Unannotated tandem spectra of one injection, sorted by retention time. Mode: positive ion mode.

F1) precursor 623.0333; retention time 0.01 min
|m/z|Intensity (%)|
|---|---|
|274.934|10|
|329.958|8|
|331.958|11|
|333.953|10|
|351.961|9|
|353.955|10|
|371.975|10|
|393.971|13|
|395.976|8|
|413.979|22|
|415.971|17|
|455.990|17|
|475.991|24|
|477.992|49|
|540.007|79|
|541.011|19|
|558.015|35|
|623.033|100|

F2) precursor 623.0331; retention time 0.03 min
|m/z|Intensity (%)|
|---|---|
|269.936|8|
|285.954|10|
|331.956|10|
|351.963|9|
|393.970|31|
|395.958|7|
|413.977|14|
|415.973|16|
|455.990|11|
|457.982|10|
|475.993|28|
|477.991|47|
|478.982|11|
|540.006|100|
|541.007|9|
|558.018|30|
|602.032|8|
|623.033|87|

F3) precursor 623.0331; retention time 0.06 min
|m/z|Intensity (%)|
|---|---|
|186.968|8|
|287.941|8|
|289.946|11|
|329.960|11|
|351.960|11|
|393.972|21|
|413.980|19|
|415.974|11|
|455.984|31|
|457.985|8|
|475.993|28|
|477.991|34|
|495.999|8|
|540.008|100|
|541.007|9|
|542.015|11|
|558.016|39|
|623.034|90|

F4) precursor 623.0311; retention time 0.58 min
|m/z|Intensity (%)|
|---|---|
|247.937|11|
|269.937|26|
|270.981|14|
|329.959|10|
|331.961|17|
|393.971|20|
|395.964|11|
|413.977|31|
|415.974|17|
|455.985|26|
|475.994|27|
|477.985|31|
|478.981|12|
|540.006|96|
|541.007|16|
|558.021|34|
|602.019|11|
|623.031|100|

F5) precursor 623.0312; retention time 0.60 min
|m/z|Intensity (%)|
|---|---|
|125.993|10|
|245.936|12|
|289.941|15|
|351.956|12|
|352.952|11|
|373.967|11|
|393.970|40|
|395.965|12|
|413.978|18|
|415.974|16|
|455.987|34|
|475.994|17|
|477.989|57|
|540.007|100|
|541.012|15|
|558.015|44|
|559.027|12|
|623.033|96|

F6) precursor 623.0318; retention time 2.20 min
|m/z|Intensity (%)|
|---|---|
|168.005|10|
|289.947|12|
|331.955|11|
|351.958|10|
|353.950|9|
|373.959|12|
|393.973|13|
|413.980|21|
|415.972|23|
|455.990|18|
|456.983|10|
|457.980|10|
|475.995|16|
|477.990|25|
|540.004|76|
|541.010|14|
|558.017|32|
|623.031|100|

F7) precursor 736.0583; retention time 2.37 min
|m/z|Intensity (%)|
|---|---|
|115.034|27|
|132.985|13|
|246.993|9|
|301.180|14|
|366.059|10|
|464.733|16|
|479.722|10|
|507.746|8|
|537.951|14|
|565.143|14|
|566.761|10|
|569.352|12|
|587.023|14|
|591.375|18|
|592.875|14|
|599.724|11|
|644.011|100|
|645.015|18|

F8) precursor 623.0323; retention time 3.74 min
|m/z|Intensity (%)|
|---|---|
|245.937|12|
|246.915|13|
|291.937|11|
|311.944|12|
|331.954|15|
|333.945|12|
|351.957|13|
|353.952|13|
|393.970|22|
|395.969|14|
|413.976|28|
|415.971|20|
|475.994|23|
|477.989|38|
|540.010|88|
|541.006|15|
|558.014|29|
|623.032|100|

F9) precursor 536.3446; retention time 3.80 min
|m/z|Intensity (%)|
|---|---|
|97.901|10|
|115.035|12|
|127.110|12|
|143.099|13|
|161.126|14|
|167.116|12|
|183.149|100|
|194.148|10|
|211.144|42|
|215.084|12|
|229.155|11|
|243.094|12|
|320.104|11|
|324.150|13|
|344.989|12|
|355.135|12|
|386.967|11|
|410.113|11|

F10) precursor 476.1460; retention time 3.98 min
|m/z|Intensity (%)|
|---|---|
|91.978|13|
|161.063|12|
|171.094|14|
|177.074|11|
|182.093|14|
|213.161|14|
|217.129|12|
|225.061|21|
|242.054|14|
|254.063|14|
|263.952|13|
|348.970|11|
|349.007|11|
|354.090|28|
|370.084|100|
|371.083|22|
|372.142|12|
|398.087|17|

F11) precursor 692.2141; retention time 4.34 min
|m/z|Intensity (%)|
|---|---|
|206.070|23|
|224.083|14|
|246.061|100|
|252.060|16|
|252.248|15|
|264.068|17|
|268.073|18|
|296.948|14|
|306.168|15|
|323.167|15|
|338.767|17|
|350.949|15|
|363.091|15|
|380.861|16|
|440.127|14|
|470.990|17|
|482.256|16|
|653.153|14|

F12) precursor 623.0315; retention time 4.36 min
|m/z|Intensity (%)|
|---|---|
|243.941|13|
|245.939|14|
|246.066|17|
|308.036|13|
|326.054|25|
|331.951|16|
|334.933|18|
|393.971|21|
|413.980|18|
|415.976|31|
|455.987|16|
|475.990|20|
|477.987|54|
|478.984|14|
|540.005|82|
|541.009|25|
|558.019|19|
|623.034|100|

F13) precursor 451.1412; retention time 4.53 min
|m/z|Intensity (%)|
|---|---|
|140.064|17|
|167.147|16|
|172.008|17|
|197.067|19|
|199.084|18|
|201.061|20|
|210.084|30|
|320.901|19|
|345.119|34|
|363.128|27|
|366.059|16|
|373.175|17|
|374.112|20|
|377.102|22|
|390.177|17|
|391.119|100|
|392.122|40|
|451.137|36|

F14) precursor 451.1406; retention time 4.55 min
|m/z|Intensity (%)|
|---|---|
|221.075|30|
|222.079|18|
|235.086|25|
|263.080|26|
|333.088|26|
|334.093|21|
|345.115|23|
|346.113|18|
|363.125|56|
|364.135|23|
|373.110|33|
|390.114|23|
|391.118|99|
|392.125|60|
|408.118|35|
|420.112|21|
|436.120|27|
|451.139|100|

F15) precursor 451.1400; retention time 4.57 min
|m/z|Intensity (%)|
|---|---|
|197.070|11|
|222.079|14|
|235.085|20|
|236.131|12|
|237.064|11|
|263.078|14|
|333.088|18|
|345.113|23|
|362.123|12|
|363.121|20|
|364.134|16|
|373.115|12|
|374.118|10|
|391.118|100|
|392.122|33|
|393.124|11|
|419.111|12|
|451.140|52|

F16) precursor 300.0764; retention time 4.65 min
|m/z|Intensity (%)|
|---|---|
|93.034|12|
|96.041|11|
|123.085|10|
|123.114|11|
|145.027|10|
|149.009|10|
|159.066|18|
|168.081|10|
|169.041|10|
|184.073|13|
|195.093|12|
|214.903|13|
|218.073|11|
|254.032|13|
|254.152|11|
|272.081|29|
|274.035|11|
|300.075|100|

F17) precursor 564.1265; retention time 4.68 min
|m/z|Intensity (%)|
|---|---|
|202.108|8|
|203.081|10|
|215.119|9|
|238.066|9|
|259.856|9|
|271.069|8|
|282.050|11|
|295.068|10|
|317.000|8|
|322.057|100|
|323.067|45|
|378.231|8|
|378.989|9|
|386.909|13|
|387.249|9|
|444.119|9|
|444.961|9|
|522.999|8|

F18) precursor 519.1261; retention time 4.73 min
|m/z|Intensity (%)|
|---|---|
|85.927|18|
|118.067|14|
|207.047|14|
|208.060|18|
|218.036|12|
|219.038|14|
|236.058|15|
|239.097|15|
|247.046|13|
|260.116|13|
|293.175|13|
|295.070|100|
|297.070|13|
|297.157|12|
|313.038|13|
|380.097|16|
|399.038|17|
|433.944|14|

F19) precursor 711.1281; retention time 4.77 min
|m/z|Intensity (%)|
|---|---|
|207.053|67|
|208.060|24|
|219.030|9|
|225.067|100|
|247.050|11|
|255.041|9|
|256.050|13|
|263.013|12|
|273.056|11|
|274.055|13|
|281.023|33|
|282.030|11|
|287.032|13|
|299.033|17|
|318.039|14|
|375.046|14|
|487.071|13|
|505.100|9|

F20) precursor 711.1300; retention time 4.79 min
|m/z|Intensity (%)|
|---|---|
|207.055|57|
|208.058|13|
|219.021|10|
|225.066|100|
|226.070|33|
|237.035|11|
|247.053|12|
|255.046|14|
|263.010|14|
|273.054|16|
|281.024|17|
|299.030|16|
|300.035|19|
|317.045|21|
|384.052|11|
|483.159|10|
|487.126|10|
|505.073|12|

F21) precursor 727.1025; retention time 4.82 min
|m/z|Intensity (%)|
|---|---|
|253.009|6|
|298.977|16|
|320.037|7|
|329.826|6|
|415.066|34|
|416.066|18|
|431.080|14|
|433.075|100|
|434.079|22|
|435.075|8|
|447.053|11|
|459.057|10|
|460.057|11|
|461.051|11|
|501.056|15|
|502.036|13|
|503.045|49|
|504.049|17|

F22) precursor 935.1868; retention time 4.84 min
|m/z|Intensity (%)|
|---|---|
|200.090|16|
|247.042|23|
|266.785|17|
|283.019|21|
|299.034|36|
|317.044|28|
|370.385|16|
|461.091|34|
|487.072|52|
|487.127|21|
|488.072|34|
|497.358|17|
|505.084|100|
|506.082|40|
|507.093|20|
|523.092|25|
|615.029|16|
|711.133|15|

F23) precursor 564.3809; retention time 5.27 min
|m/z|Intensity (%)|
|---|---|
|46.037|28|
|101.027|24|
|122.071|34|
|129.101|25|
|213.986|23|
|241.047|27|
|263.048|24|
|267.945|24|
|282.878|23|
|337.096|26|
|343.179|23|
|387.010|23|
|397.463|25|
|423.116|23|
|443.109|31|
|444.117|32|
|453.099|23|
|564.378|100|

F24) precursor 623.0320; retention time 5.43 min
|m/z|Intensity (%)|
|---|---|
|168.005|9|
|238.971|8|
|274.950|9|
|289.941|15|
|291.938|8|
|292.923|10|
|352.033|9|
|393.973|21|
|433.972|10|
|455.990|12|
|465.539|9|
|475.988|12|
|477.989|47|
|478.983|9|
|540.004|100|
|558.017|35|
|617.743|8|
|623.033|88|

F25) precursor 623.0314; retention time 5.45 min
|m/z|Intensity (%)|
|---|---|
|189.966|10|
|289.939|11|
|291.952|16|
|309.981|10|
|386.115|13|
|393.974|26|
|413.977|22|
|415.967|13|
|416.967|14|
|455.984|16|
|457.981|16|
|475.992|24|
|477.991|53|
|540.010|92|
|541.012|23|
|558.021|23|
|621.385|10|
|623.036|100|

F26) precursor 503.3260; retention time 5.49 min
|m/z|Intensity (%)|
|---|---|
|88.927|2|
|149.191|2|
|159.065|2|
|162.054|2|
|180.070|2|
|186.101|2|
|201.095|2|
|242.154|4|
|243.161|2|
|244.169|100|
|244.260|2|
|245.172|18|
|246.177|4|
|260.164|72|
|261.167|19|
|262.172|2|
|266.150|2|
|386.116|2|

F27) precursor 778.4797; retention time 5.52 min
|m/z|Intensity (%)|
|---|---|
|58.961|9|
|150.907|10|
|157.047|13|
|157.084|10|
|164.997|10|
|166.920|11|
|260.165|100|
|290.123|10|
|306.150|9|
|307.170|9|
|309.946|10|
|340.984|10|
|519.318|12|
|524.108|9|
|609.716|9|
|628.999|10|
|695.051|10|
|705.181|10|

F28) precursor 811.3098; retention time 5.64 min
|m/z|Intensity (%)|
|---|---|
|126.874|10|
|184.067|9|
|199.028|11|
|226.948|10|
|249.000|9|
|269.115|9|
|346.930|11|
|371.204|9|
|394.128|9|
|409.167|26|
|421.311|11|
|425.138|100|
|425.210|16|
|427.139|9|
|428.133|13|
|428.778|9|
|461.153|12|
|628.231|9|

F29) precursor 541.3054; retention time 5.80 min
|m/z|Intensity (%)|
|---|---|
|151.105|15|
|162.054|12|
|193.141|12|
|203.053|12|
|220.110|12|
|269.073|13|
|279.097|14|
|279.155|12|
|280.166|31|
|281.136|20|
|282.147|100|
|283.152|25|
|284.158|17|
|285.174|14|
|286.183|23|
|294.020|12|
|324.168|13|
|335.194|12|

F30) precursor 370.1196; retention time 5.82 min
|m/z|Intensity (%)|
|---|---|
|130.887|8|
|144.042|7|
|146.058|12|
|162.052|16|
|174.054|37|
|180.076|7|
|181.073|10|
|197.071|21|
|198.076|10|
|209.071|100|
|210.073|32|
|233.193|7|
|241.075|8|
|258.181|10|
|260.162|12|
|281.100|7|
|342.160|8|
|351.088|7|

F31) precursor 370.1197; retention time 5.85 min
|m/z|Intensity (%)|
|---|---|
|144.948|13|
|145.051|13|
|148.120|11|
|163.057|12|
|163.085|12|
|169.075|11|
|174.054|43|
|175.063|13|
|181.067|13|
|186.098|11|
|197.070|48|
|209.071|100|
|235.039|12|
|258.183|12|
|279.093|12|
|296.080|19|
|314.095|12|
|324.082|51|

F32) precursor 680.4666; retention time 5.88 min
|m/z|Intensity (%)|
|---|---|
|77.016|16|
|129.096|13|
|204.910|14|
|227.158|12|
|238.112|12|
|254.793|16|
|299.141|11|
|311.089|11|
|378.946|11|
|393.222|13|
|456.215|11|
|467.368|12|
|480.803|11|
|518.010|11|
|530.788|12|
|550.831|12|
|677.223|11|
|680.461|100|

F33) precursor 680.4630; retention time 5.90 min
|m/z|Intensity (%)|
|---|---|
|140.076|24|
|261.062|21|
|265.271|20|
|318.059|25|
|364.296|20|
|381.019|26|
|392.138|33|
|424.852|27|
|430.769|22|
|440.085|28|
|450.128|21|
|516.997|31|
|519.069|26|
|535.869|22|
|568.555|24|
|622.026|50|
|662.314|22|
|680.460|100|

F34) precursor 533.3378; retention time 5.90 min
|m/z|Intensity (%)|
|---|---|
|164.954|11|
|189.041|9|
|196.925|11|
|203.073|10|
|212.103|11|
|258.186|18|
|259.186|9|
|260.166|23|
|261.168|9|
|274.179|100|
|274.717|9|
|275.183|28|
|298.203|9|
|299.168|8|
|380.899|10|
|386.131|9|
|531.438|10|
|533.343|9|

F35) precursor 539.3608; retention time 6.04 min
|m/z|Intensity (%)|
|---|---|
|134.989|12|
|228.112|12|
|245.823|11|
|253.145|9|
|268.174|16|
|269.180|9|
|270.184|100|
|271.189|22|
|276.853|9|
|282.277|9|
|284.124|12|
|286.180|9|
|309.034|9|
|329.169|9|
|339.155|10|
|353.070|9|
|433.000|10|
|453.186|9|

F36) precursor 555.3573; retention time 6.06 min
|m/z|Intensity (%)|
|---|---|
|123.116|12|
|160.073|12|
|213.051|11|
|224.172|10|
|244.168|16|
|268.171|20|
|270.184|100|
|271.190|24|
|277.147|10|
|285.939|10|
|286.179|85|
|286.249|13|
|287.180|35|
|297.081|10|
|341.200|11|
|348.918|11|
|437.193|22|
|437.226|14|

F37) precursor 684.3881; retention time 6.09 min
|m/z|Intensity (%)|
|---|---|
|96.931|1|
|115.007|2|
|173.086|1|
|176.891|2|
|186.081|1|
|241.847|2|
|254.247|2|
|268.167|22|
|269.175|3|
|269.908|1|
|270.185|100|
|270.245|3|
|271.081|2|
|271.189|18|
|272.192|2|
|433.686|2|
|437.196|10|
|589.491|2|

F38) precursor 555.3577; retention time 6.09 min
|m/z|Intensity (%)|
|---|---|
|72.964|13|
|164.926|13|
|228.045|13|
|252.020|16|
|268.169|23|
|270.117|14|
|270.185|98|
|270.244|13|
|271.192|14|
|272.193|13|
|286.180|100|
|286.238|15|
|286.282|16|
|287.185|17|
|437.191|70|
|438.192|38|
|458.987|14|
|484.230|14|

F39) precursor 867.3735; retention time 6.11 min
|m/z|Intensity (%)|
|---|---|
|130.998|5|
|248.057|4|
|249.187|4|
|329.843|4|
|429.177|5|
|437.192|16|
|438.193|5|
|439.187|5|
|452.985|4|
|453.086|4|
|453.168|100|
|454.175|21|
|455.167|13|
|455.265|5|
|456.167|4|
|697.164|4|
|731.375|4|
|761.067|4|

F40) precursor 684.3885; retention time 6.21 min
|m/z|Intensity (%)|
|---|---|
|78.003|6|
|156.040|7|
|164.939|6|
|227.203|5|
|270.185|100|
|271.190|29|
|272.200|63|
|272.862|5|
|273.205|23|
|275.142|5|
|294.193|5|
|397.082|5|
|437.195|10|
|489.133|6|
|518.974|5|
|622.026|11|
|623.048|8|
|642.905|7|

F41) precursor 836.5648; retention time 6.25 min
|m/z|Intensity (%)|
|---|---|
|86.096|4|
|115.035|5|
|192.831|4|
|226.951|4|
|270.189|4|
|272.199|9|
|273.208|6|
|292.167|19|
|293.174|8|
|294.183|100|
|294.221|11|
|295.184|22|
|296.188|4|
|379.422|4|
|435.269|4|
|437.258|4|
|566.368|4|
|690.634|4|

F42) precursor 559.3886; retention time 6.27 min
|m/z|Intensity (%)|
|---|---|
|172.204|3|
|177.895|2|
|227.086|4|
|227.802|3|
|246.235|3|
|270.185|48|
|271.189|10|
|272.200|100|
|273.143|3|
|273.206|24|
|274.204|3|
|284.201|5|
|285.203|4|
|286.208|4|
|288.196|93|
|289.202|25|
|290.199|6|
|292.170|5|

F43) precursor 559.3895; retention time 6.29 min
|m/z|Intensity (%)|
|---|---|
|159.068|6|
|183.041|4|
|215.154|4|
|245.045|4|
|270.184|43|
|271.187|12|
|271.741|4|
|272.201|100|
|272.855|4|
|273.203|22|
|273.259|4|
|284.199|6|
|285.201|4|
|286.214|5|
|288.196|93|
|288.248|4|
|289.200|29|
|290.204|4|

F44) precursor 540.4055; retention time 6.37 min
|m/z|Intensity (%)|
|---|---|
|97.059|6|
|146.087|6|
|159.069|6|
|164.839|6|
|199.067|6|
|200.039|6|
|219.193|6|
|240.273|7|
|270.185|36|
|271.006|6|
|271.185|6|
|272.201|100|
|273.205|17|
|274.210|8|
|284.187|7|
|353.197|8|
|369.165|7|
|538.334|6|

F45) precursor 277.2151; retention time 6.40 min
|m/z|Intensity (%)|
|---|---|
|88.900|9|
|118.067|9|
|119.071|9|
|146.059|25|
|147.067|43|
|148.066|12|
|160.078|10|
|175.061|100|
|176.068|40|
|179.084|10|
|189.069|13|
|190.078|12|
|192.142|9|
|201.047|18|
|202.090|26|
|230.112|10|
|274.187|11|
|275.181|40|

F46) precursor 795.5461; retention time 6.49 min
|m/z|Intensity (%)|
|---|---|
|116.078|18|
|147.110|12|
|164.982|14|
|176.141|12|
|298.021|16|
|304.251|13|
|308.181|11|
|320.271|16|
|359.177|11|
|380.709|11|
|465.011|12|
|531.231|12|
|563.278|18|
|583.286|14|
|604.113|15|
|626.036|13|
|777.020|15|
|795.539|100|

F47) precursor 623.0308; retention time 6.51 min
|m/z|Intensity (%)|
|---|---|
|322.271|24|
|334.932|12|
|353.957|15|
|373.960|20|
|393.970|27|
|413.974|16|
|415.972|16|
|455.994|17|
|457.980|13|
|475.993|21|
|477.985|50|
|478.980|16|
|540.009|70|
|541.004|12|
|558.016|35|
|621.338|14|
|621.439|17|
|623.030|100|

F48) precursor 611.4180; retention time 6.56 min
|m/z|Intensity (%)|
|---|---|
|161.861|7|
|179.140|6|
|186.087|6|
|233.159|9|
|256.321|7|
|296.199|7|
|298.217|100|
|299.219|45|
|300.235|7|
|313.232|10|
|314.114|7|
|314.209|85|
|315.211|17|
|362.894|8|
|375.205|7|
|423.141|7|
|442.130|13|
|515.257|7|

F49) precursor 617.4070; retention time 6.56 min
|m/z|Intensity (%)|
|---|---|
|145.993|12|
|150.027|13|
|196.133|13|
|245.131|14|
|285.149|14|
|299.219|21|
|318.198|12|
|320.200|100|
|321.198|30|
|322.272|18|
|415.968|18|
|433.988|13|
|478.018|14|
|527.156|16|
|540.008|43|
|558.018|17|
|602.009|13|
|603.556|12|

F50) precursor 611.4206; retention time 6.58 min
|m/z|Intensity (%)|
|---|---|
|144.047|6|
|212.111|7|
|282.143|6|
|282.273|6|
|296.184|6|
|297.208|7|
|298.215|95|
|299.218|19|
|310.132|7|
|314.210|100|
|314.262|7|
|315.214|17|
|316.214|9|
|343.079|6|
|365.090|6|
|365.158|6|
|523.112|7|
|609.352|7|

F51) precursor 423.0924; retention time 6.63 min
|m/z|Intensity (%)|
|---|---|
|107.082|9|
|109.103|7|
|123.015|11|
|147.120|8|
|168.068|12|
|183.058|23|
|195.858|8|
|196.061|22|
|197.070|100|
|197.805|9|
|198.073|11|
|199.031|34|
|202.110|8|
|227.028|56|
|228.032|22|
|244.902|9|
|295.193|9|
|360.056|9|

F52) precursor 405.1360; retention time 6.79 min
|m/z|Intensity (%)|
|---|---|
|59.999|7|
|103.051|7|
|181.075|14|
|182.073|7|
|197.070|24|
|198.079|6|
|199.076|7|
|204.139|6|
|209.071|100|
|210.072|28|
|277.018|8|
|278.114|7|
|283.179|7|
|359.143|7|
|360.120|8|
|369.138|6|
|387.133|6|
|389.133|6|

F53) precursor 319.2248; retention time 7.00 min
|m/z|Intensity (%)|
|---|---|
|80.076|11|
|118.069|13|
|130.996|11|
|132.047|12|
|159.068|45|
|160.069|48|
|161.072|17|
|167.062|11|
|172.077|24|
|173.079|22|
|186.091|14|
|187.095|17|
|189.095|14|
|200.107|12|
|201.112|13|
|210.086|13|
|262.130|14|
|317.230|100|

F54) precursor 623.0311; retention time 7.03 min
|m/z|Intensity (%)|
|---|---|
|119.065|9|
|291.938|10|
|316.943|9|
|322.217|22|
|351.955|14|
|352.966|9|
|393.974|29|
|395.959|13|
|415.973|12|
|457.982|10|
|475.997|15|
|477.987|58|
|494.001|9|
|540.008|95|
|541.008|31|
|558.014|36|
|621.421|9|
|623.031|100|

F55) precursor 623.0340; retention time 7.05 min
|m/z|Intensity (%)|
|---|---|
|247.938|9|
|269.937|13|
|291.947|9|
|323.219|9|
|324.235|9|
|331.957|14|
|373.961|11|
|393.975|21|
|413.981|9|
|415.969|16|
|455.994|25|
|476.000|11|
|476.996|10|
|477.990|23|
|540.007|100|
|541.006|19|
|558.013|17|
|623.033|91|

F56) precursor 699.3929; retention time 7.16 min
|m/z|Intensity (%)|
|---|---|
|104.105|11|
|111.118|15|
|184.072|100|
|211.128|15|
|227.202|11|
|240.014|11|
|315.129|13|
|315.186|11|
|343.219|25|
|344.236|12|
|407.854|11|
|455.162|13|
|467.140|13|
|503.254|16|
|553.340|20|
|578.247|13|
|600.099|14|
|696.325|12|

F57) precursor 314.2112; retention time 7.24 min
|m/z|Intensity (%)|
|---|---|
|83.085|12|
|144.043|12|
|145.081|11|
|146.060|34|
|147.067|15|
|159.068|38|
|174.052|29|
|175.061|100|
|176.068|15|
|177.060|12|
|186.053|31|
|188.072|59|
|189.075|19|
|198.088|17|
|200.103|11|
|202.089|11|
|284.204|15|
|314.215|58|

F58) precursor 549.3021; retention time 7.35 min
|m/z|Intensity (%)|
|---|---|
|104.988|10|
|133.084|9|
|135.080|7|
|149.028|6|
|233.113|23|
|254.215|7|
|267.035|7|
|321.243|7|
|343.289|6|
|352.059|7|
|379.170|100|
|380.100|8|
|380.179|11|
|381.180|13|
|386.272|6|
|420.198|6|
|422.132|6|
|549.300|9|

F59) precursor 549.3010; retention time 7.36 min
|m/z|Intensity (%)|
|---|---|
|97.995|6|
|104.991|10|
|135.117|8|
|136.054|5|
|149.018|7|
|169.002|6|
|170.084|7|
|177.085|5|
|215.099|11|
|233.111|15|
|243.116|6|
|276.126|6|
|301.131|6|
|379.170|100|
|380.175|20|
|382.169|6|
|503.339|5|
|549.298|6|

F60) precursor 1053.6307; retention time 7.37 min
|m/z|Intensity (%)|
|---|---|
|156.883|4|
|199.065|4|
|230.116|4|
|305.226|5|
|324.186|4|
|379.167|15|
|468.138|4|
|527.317|12|
|543.290|7|
|544.296|5|
|544.356|4|
|545.301|9|
|546.341|6|
|549.302|100|
|550.302|20|
|551.306|7|
|561.299|4|
|1048.560|5|

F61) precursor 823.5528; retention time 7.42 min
|m/z|Intensity (%)|
|---|---|
|129.051|2|
|131.071|2|
|147.071|2|
|172.144|2|
|179.111|2|
|293.123|2|
|310.317|2|
|319.227|3|
|320.255|2|
|327.861|2|
|357.190|2|
|381.269|2|
|471.865|2|
|527.318|100|
|527.400|5|
|528.325|37|
|529.322|10|
|634.400|2|

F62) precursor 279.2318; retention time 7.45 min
|m/z|Intensity (%)|
|---|---|
|83.054|9|
|118.065|8|
|119.043|10|
|121.026|14|
|122.029|8|
|148.077|12|
|149.022|100|
|149.089|6|
|150.027|6|
|167.034|7|
|176.065|6|
|176.118|7|
|184.950|4|
|189.071|8|
|201.044|6|
|219.067|6|
|254.136|5|
|276.152|4|

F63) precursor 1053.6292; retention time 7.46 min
|m/z|Intensity (%)|
|---|---|
|365.155|6|
|375.865|6|
|379.180|9|
|380.165|11|
|458.187|7|
|528.329|5|
|532.745|7|
|544.277|5|
|549.300|100|
|550.304|42|
|551.317|21|
|553.555|6|
|559.257|6|
|561.308|6|
|638.207|5|
|701.176|6|
|726.428|6|
|787.964|5|

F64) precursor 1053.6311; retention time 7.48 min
|m/z|Intensity (%)|
|---|---|
|156.059|6|
|379.165|18|
|379.216|7|
|380.166|5|
|411.095|5|
|509.377|6|
|527.316|6|
|528.203|5|
|549.300|100|
|549.479|5|
|550.304|30|
|550.354|6|
|550.416|16|
|551.414|6|
|552.314|6|
|565.341|6|
|586.767|6|
|699.181|6|

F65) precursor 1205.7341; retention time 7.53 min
|m/z|Intensity (%)|
|---|---|
|111.041|5|
|164.092|5|
|171.137|7|
|199.171|6|
|217.176|6|
|293.124|8|
|359.275|6|
|387.313|11|
|388.310|8|
|409.368|4|
|497.664|5|
|527.318|55|
|528.318|15|
|555.358|6|
|701.406|100|
|702.414|42|
|703.413|23|
|723.392|4|

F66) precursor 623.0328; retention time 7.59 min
|m/z|Intensity (%)|
|---|---|
|125.094|9|
|153.126|10|
|331.955|18|
|351.963|13|
|367.178|9|
|375.926|9|
|393.971|14|
|413.982|22|
|455.994|12|
|477.005|18|
|477.989|33|
|479.396|9|
|489.362|9|
|520.007|15|
|540.007|57|
|541.010|12|
|558.016|17|
|623.031|100|

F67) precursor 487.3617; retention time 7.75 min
|m/z|Intensity (%)|
|---|---|
|154.126|8|
|231.163|13|
|259.117|9|
|262.043|12|
|264.271|13|
|275.116|8|
|318.193|12|
|321.232|11|
|326.092|13|
|326.725|9|
|327.224|10|
|368.348|11|
|371.158|9|
|424.180|7|
|427.836|9|
|457.332|8|
|471.261|9|
|487.355|100|

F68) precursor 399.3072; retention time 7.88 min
|m/z|Intensity (%)|
|---|---|
|81.066|15|
|114.088|14|
|123.112|15|
|125.000|10|
|126.959|11|
|132.987|12|
|182.087|11|
|184.075|9|
|241.198|11|
|243.076|10|
|264.287|10|
|289.226|10|
|290.959|8|
|365.291|9|
|371.162|8|
|375.953|9|
|396.896|14|
|399.305|100|

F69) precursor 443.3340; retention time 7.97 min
|m/z|Intensity (%)|
|---|---|
|95.087|6|
|119.080|8|
|139.101|7|
|145.096|8|
|195.199|10|
|213.077|7|
|235.054|11|
|255.275|7|
|257.082|7|
|261.127|8|
|284.271|7|
|311.131|7|
|337.772|10|
|356.129|8|
|366.307|10|
|417.164|7|
|441.379|9|
|443.335|100|

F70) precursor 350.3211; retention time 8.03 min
|m/z|Intensity (%)|
|---|---|
|70.898|33|
|86.094|24|
|91.056|33|
|106.066|29|
|111.082|31|
|132.104|25|
|134.062|28|
|159.067|28|
|168.083|29|
|172.073|43|
|173.079|36|
|184.075|100|
|185.079|50|
|198.090|61|
|226.128|25|
|256.276|25|
|264.271|36|
|269.069|25|

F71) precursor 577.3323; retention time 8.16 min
|m/z|Intensity (%)|
|---|---|
|82.065|6|
|104.990|11|
|138.079|7|
|149.016|17|
|153.104|6|
|233.115|8|
|235.115|6|
|261.135|9|
|361.272|6|
|379.170|100|
|380.175|27|
|381.172|6|
|407.206|19|
|407.284|7|
|408.200|7|
|445.255|6|
|519.257|6|
|575.273|10|

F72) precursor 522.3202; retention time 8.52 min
|m/z|Intensity (%)|
|---|---|
|110.919|12|
|147.115|10|
|179.066|11|
|195.099|11|
|197.187|12|
|198.972|12|
|215.082|9|
|216.091|11|
|239.100|11|
|240.100|9|
|242.282|11|
|267.074|11|
|275.198|10|
|277.220|12|
|286.181|100|
|287.184|38|
|365.113|12|
|519.276|11|

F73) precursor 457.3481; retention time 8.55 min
|m/z|Intensity (%)|
|---|---|
|115.035|10|
|152.079|12|
|169.085|10|
|172.039|13|
|173.055|9|
|203.095|15|
|223.098|14|
|235.106|14|
|264.954|12|
|272.143|10|
|286.302|10|
|312.253|12|
|327.088|13|
|352.297|9|
|370.312|11|
|378.319|14|
|411.273|10|
|457.346|100|

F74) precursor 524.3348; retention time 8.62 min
|m/z|Intensity (%)|
|---|---|
|119.860|7|
|123.116|6|
|133.087|5|
|193.221|8|
|248.849|5|
|266.087|12|
|286.137|5|
|286.185|9|
|288.196|100|
|289.196|18|
|289.246|5|
|290.203|11|
|303.163|7|
|368.215|6|
|378.973|5|
|494.365|6|
|522.600|7|
|524.333|10|

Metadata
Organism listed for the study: Homo sapiens
Mass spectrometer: maXis
Preparation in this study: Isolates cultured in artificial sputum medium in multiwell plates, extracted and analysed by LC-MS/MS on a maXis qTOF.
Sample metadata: material: culture; medium: artificial sputum medium
Project: CF Strains ASM Media
